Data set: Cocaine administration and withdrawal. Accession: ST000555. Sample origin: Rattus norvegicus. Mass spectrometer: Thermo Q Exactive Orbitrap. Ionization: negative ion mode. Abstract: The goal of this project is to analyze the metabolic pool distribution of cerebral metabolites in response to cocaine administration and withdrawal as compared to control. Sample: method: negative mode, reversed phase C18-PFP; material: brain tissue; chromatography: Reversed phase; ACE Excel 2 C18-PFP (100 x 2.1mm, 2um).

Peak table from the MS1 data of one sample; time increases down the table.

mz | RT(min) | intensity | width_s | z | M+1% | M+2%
971.7 | 5.33 | 2.6e4 | 3 | - | - | -
972.5 | 5.33 | 2.6e4 | 4 | - | - | -
471.1 | 5.33 | 1.3e4 | 9 | - | - | -
586.4 | 5.33 | 1.1e4 | 4 | - | - | -
169.1 | 5.33 | 1.1e4 | 4 | - | - | -
89.0 | 5.34 | 3.8e4 | 2 | - | - | -
307.2 | 5.34 | 3.3e4 | 3 | - | - | -
328.3 | 5.34 | 3.1e4 | 2 | - | - | -
926.7 | 5.34 | 3.1e4 | 3 | - | - | -
896.6 | 5.34 | 3.0e4 | 2 | - | - | -
185.2 | 5.34 | 2.8e4 | 3 | - | - | -
584.7 | 5.34 | 2.7e4 | 2 | - | - | -
700.8 | 5.34 | 2.5e4 | 3 | - | - | -
293.2 | 5.34 | 2.5e4 | 4 | - | - | -
157.1 | 5.34 | 2.4e4 | 2 | - | - | -
171.2 | 5.34 | 1.8e4 | 3 | - | - | -
844.3 | 5.34 | 1.7e4 | 2 | - | - | -
798.5 | 5.34 | 1.6e4 | 2 | - | - | -
472.3 | 5.34 | 1.4e4 | 3 | - | - | -
679.4 | 5.34 | 3.5e4 | 4 | - | - | -
457.3 | 5.34 | 3.1e4 | 3 | - | - | -
701.2 | 5.34 | 3.1e4 | 3 | - | - | -
698.6 | 5.34 | 2.9e4 | 2 | - | - | -
400.6 | 5.34 | 2.9e4 | 4 | - | - | -
833.9 | 5.34 | 2.9e4 | 3 | - | - | -
712.4 | 5.34 | 2.7e4 | 3 | - | - | -
184.1 | 5.34 | 2.7e4 | 7 | - | - | -
657.2 | 5.34 | 2.6e4 | 2 | - | - | -
143.1 | 5.34 | 2.4e4 | 2 | - | - | -
916.5 | 5.34 | 2.3e4 | 4 | - | - | -
966.3 | 5.34 | 2.2e4 | 4 | - | - | -
500.3 | 5.34 | 1.9e4 | 2 | - | - | -
129.1 | 5.34 | 1.9e4 | 4 | - | - | -
599.4 | 5.34 | 1.4e4 | 3 | - | - | -
715.1 | 5.35 | 2.2e4 | 2 | - | - | -
954.3 | 5.35 | 1.5e4 | 5 | - | - | -
692.5 | 5.36 | 3.1e4 | 3 | - | - | -
271.3 | 5.36 | 2.4e4 | 4 | - | - | -
93.1 | 5.36 | 1.4e4 | 5 | - | - | -
685.3 | 5.36 | 3.4e4 | 4 | - | - | -
654.4 | 5.36 | 1.2e4 | 2 | - | - | -
924.2 | 5.36 | 1.2e4 | 4 | - | - | -
939.3 | 5.37 | 3.6e4 | 1 | - | - | -
949.9 | 5.37 | 2.8e4 | 3 | - | - | -
922.0 | 5.37 | 1.9e4 | 5 | - | - | -
456.3 | 5.37 | 1.6e4 | 3 | - | - | -
937.0 | 5.37 | 1.1e4 | 1 | - | - | -
391.4 | 5.37 | 3.6e4 | 4 | - | - | -
392.9 | 5.37 | 3.2e4 | 3 | - | - | -
863.4 | 5.37 | 3.1e4 | 9 | - | - | -
220.3 | 5.37 | 2.9e4 | 3 | - | - | -
688.9 | 5.37 | 2.9e4 | 2 | - | - | -
425.5 | 5.37 | 2.7e4 | 2 | - | - | -
787.8 | 5.37 | 2.6e4 | 2 | - | - | -
569.4 | 5.37 | 2.6e4 | 2 | - | - | -
573.5 | 5.37 | 2.6e4 | 2 | - | - | -
693.8 | 5.37 | 2.0e4 | 2 | - | - | -
101.1 | 5.37 | 1.8e4 | 2 | - | - | -
717.3 | 5.37 | 1.8e4 | 1 | - | - | -
625.2 | 5.38 | 3.7e4 | 2 | - | - | -
321.3 | 5.38 | 3.7e4 | 3 | - | - | -
591.7 | 5.38 | 3.2e4 | 3 | - | - | -
361.2 | 5.38 | 2.9e4 | 3 | - | - | -
401.2 | 5.38 | 2.9e4 | 2 | - | - | -
650.5 | 5.38 | 2.7e4 | 3 | - | - | -
860.2 | 5.38 | 2.3e4 | 4 | - | - | -
922.5 | 5.38 | 1.5e4 | 3 | - | - | -
455.3 | 5.38 | 1.4e4 | 2 | - | - | -
777.8 | 5.38 | 1.2e4 | 2 | - | - | -
420.4 | 5.38 | 1.2e4 | 3 | - | - | -
757.7 | 5.38 | 1.1e4 | 4 | - | - | -
439.3 | 5.38 | 9.5e3 | 3 | - | - | -
575.6 | 5.38 | 7.8e3 | 3 | - | - | -
109.1 | 5.38 | 7.2e3 | 4 | - | - | -
245.3 | 5.38 | 6.5e3 | 3 | - | - | -
158.0 | 5.38 | 5.6e3 | 3 | - | - | -
674.7 | 5.39 | 3.4e4 | 3 | - | - | -
836.5 | 5.39 | 2.8e4 | 3 | - | - | -
665.3 | 5.39 | 2.5e4 | 3 | - | - | -
309.2 | 5.39 | 2.4e4 | 2 | - | - | -
859.5 | 5.39 | 2.2e4 | 3 | - | - | -
967.9 | 5.39 | 2.1e4 | 3 | - | - | -
429.5 | 5.39 | 2.1e4 | 2 | - | - | -
531.1 | 5.39 | 1.8e4 | 4 | - | - | -
847.5 | 5.39 | 1.7e4 | 2 | - | - | -
457.4 | 5.39 | 1.6e4 | 2 | - | - | -
852.8 | 5.39 | 1.3e4 | 4 | - | - | -
152.1 | 5.39 | 1.3e4 | 2 | - | - | -
135.0 | 5.39 | 1.2e4 | 4 | - | - | -
985.4 | 5.39 | 1.1e4 | 3 | - | - | -
181.2 | 5.39 | 1.1e4 | 2 | - | - | -
296.1 | 5.40 | 2.9e4 | 3 | - | - | -
359.3 | 5.40 | 2.7e4 | 5 | - | - | -
157.2 | 5.40 | 2.1e4 | 5 | - | - | -
822.0 | 5.40 | 1.8e4 | 3 | - | - | -
95.1 | 5.40 | 1.4e4 | 2 | - | - | -
784.6 | 5.40 | 1.0e4 | 3 | - | - | -
138.1 | 5.40 | 7.7e3 | 3 | - | - | -
297.3 | 5.40 | 2.7e4 | 5 | - | - | -
886.0 | 5.40 | 2.6e4 | 4 | - | - | -
713.3 | 5.40 | 1.8e4 | 2 | - | - | -
594.4 | 5.40 | 1.7e4 | 2 | - | - | -
422.8 | 5.40 | 1.5e4 | 2 | - | - | -
173.0 | 5.40 | 1.1e4 | 4 | - | - | -
977.2 | 5.41 | 2.9e4 | 2 | - | - | -
857.6 | 5.41 | 2.8e4 | 3 | - | - | -
682.8 | 5.41 | 2.7e4 | 4 | - | - | -
687.6 | 5.41 | 2.4e4 | 3 | - | - | -
939.8 | 5.41 | 2.4e4 | 3 | - | - | -
551.6 | 5.41 | 1.6e4 | 3 | - | - | -
955.7 | 5.41 | 1.5e4 | 3 | - | - | -
491.4 | 5.41 | 6.0e3 | 3 | - | - | -
375.3 | 5.41 | 3.4e4 | 4 | - | - | -
459.5 | 5.41 | 3.3e4 | 3 | - | - | -
858.6 | 5.41 | 2.5e4 | 1 | - | - | -
427.0 | 5.41 | 1.9e4 | 1 | - | - | -
392.5 | 5.41 | 1.6e4 | 2 | - | - | -
87.1 | 5.41 | 1.5e4 | 2 | - | - | -
669.4 | 5.41 | 1.1e4 | 2 | - | - | -
462.4 | 5.41 | 7.8e3 | 3 | - | - | -
649.7 | 5.42 | 3.3e4 | 4 | - | - | -
627.9 | 5.42 | 2.7e4 | 2 | - | - | -
811.6 | 5.42 | 2.1e4 | 5 | - | - | -
184.2 | 5.42 | 1.8e4 | 4 | - | - | -
964.6 | 5.42 | 1.7e4 | 3 | - | - | -
991.2 | 5.42 | 1.7e4 | 7 | - | - | -
417.3 | 5.42 | 1.6e4 | 2 | - | - | -
850.4 | 5.42 | 1.3e4 | 5 | - | - | -
602.8 | 5.42 | 1.1e4 | 4 | - | - | -
754.6 | 5.42 | 9.4e3 | 2 | - | - | -
264.4 | 5.42 | 8.1e3 | 3 | - | - | -
318.4 | 5.42 | 3.2e4 | 2 | - | - | -
662.8 | 5.42 | 3.0e4 | 6 | - | - | -
354.1 | 5.42 | 2.9e4 | 2 | - | - | -
595.2 | 5.42 | 2.1e4 | 3 | - | - | -
805.6 | 5.42 | 1.5e4 | 2 | - | - | -
334.4 | 5.43 | 3.6e4 | 2 | - | - | -
994.8 | 5.43 | 2.8e4 | 2 | - | - | -
966.9 | 5.43 | 1.9e4 | 2 | - | - | -
129.1 | 5.43 | 1.7e4 | 5 | - | - | -
750.8 | 5.43 | 1.4e4 | 3 | - | - | -
886.5 | 5.44 | 3.5e4 | 2 | - | - | -
932.6 | 5.44 | 2.4e4 | 2 | - | - | -
347.4 | 5.44 | 2.3e4 | 12 | - | - | -
718.4 | 5.44 | 2.2e4 | 2 | - | - | -
144.9 | 5.44 | 1.9e4 | 4 | - | - | -
507.0 | 5.44 | 1.4e4 | 6 | - | - | -
540.4 | 5.44 | 1.2e4 | 3 | - | - | -
517.5 | 5.45 | 3.7e4 | 3 | - | - | -
916.2 | 5.45 | 3.5e4 | 2 | - | - | -
692.3 | 5.45 | 2.8e4 | 3 | - | - | -
397.3 | 5.45 | 2.6e4 | 3 | - | - | -
637.2 | 5.45 | 2.1e4 | 2 | - | - | -
447.5 | 5.45 | 1.9e4 | 5 | - | - | -
524.9 | 5.45 | 1.8e4 | 4 | - | - | -
85.0 | 5.45 | 9.0e3 | 2 | - | - | -
557.3 | 5.45 | 1.8e4 | 3 | - | - | -
884.0 | 5.45 | 1.7e4 | 5 | - | - | -
121.0 | 5.45 | 1.5e4 | 10 | - | - | -
635.8 | 5.46 | 3.1e4 | 3 | - | - | -
167.2 | 5.46 | 1.9e4 | 3 | - | - | -
287.2 | 5.46 | 1.1e4 | 3 | - | - | -
683.4 | 5.47 | 3.7e4 | 4 | - | - | -
728.9 | 5.47 | 3.6e4 | 2 | - | - | -
343.0 | 5.47 | 3.5e4 | 2 | - | - | -
719.7 | 5.47 | 3.5e4 | 2 | - | - | -
373.3 | 5.47 | 3.1e4 | 3 | - | - | -
459.4 | 5.47 | 2.9e4 | 3 | - | - | -
361.2 | 5.47 | 2.8e4 | 3 | - | - | -
922.0 | 5.47 | 2.7e4 | 3 | - | - | -
790.6 | 5.47 | 2.5e4 | 2 | - | - | -
856.5 | 5.47 | 2.5e4 | 2 | - | - | -
656.4 | 5.47 | 2.1e4 | 3 | - | - | -
348.3 | 5.47 | 1.9e4 | 4 | - | - | -
930.7 | 5.47 | 1.0e4 | 3 | - | - | -
363.1 | 5.47 | 3.6e4 | 2 | - | - | -
791.3 | 5.47 | 3.6e4 | 5 | - | - | -
922.8 | 5.47 | 3.4e4 | 2 | - | - | -
653.2 | 5.47 | 3.0e4 | 3 | - | - | -
633.7 | 5.47 | 2.9e4 | 4 | - | - | -
666.7 | 5.47 | 2.7e4 | 4 | - | - | -
949.6 | 5.47 | 2.6e4 | 5 | - | - | -
818.1 | 5.47 | 2.6e4 | 2 | - | - | -
187.2 | 5.47 | 2.3e4 | 2 | - | - | -
685.8 | 5.47 | 2.2e4 | 3 | - | - | -
568.4 | 5.47 | 2.1e4 | 3 | - | - | -
394.1 | 5.47 | 2.1e4 | 2 | - | - | -
355.5 | 5.47 | 1.9e4 | 5 | - | - | -
841.0 | 5.47 | 1.8e4 | 2 | - | - | -
229.2 | 5.48 | 3.2e4 | 2 | - | - | -
730.5 | 5.48 | 2.5e4 | 4 | - | - | -
335.3 | 5.48 | 2.0e4 | 2 | - | - | -
692.4 | 5.48 | 1.8e4 | 7 | - | - | -
425.5 | 5.48 | 1.1e4 | 2 | - | - | -
667.7 | 5.49 | 2.6e4 | 6 | - | - | -
915.2 | 5.49 | 2.6e4 | 5 | - | - | -
637.5 | 5.49 | 2.5e4 | 1 | - | - | -
663.4 | 5.49 | 2.2e4 | 2 | - | - | -
291.3 | 5.49 | 2.1e4 | 2 | - | - | -
505.5 | 5.49 | 1.9e4 | 1 | - | - | -
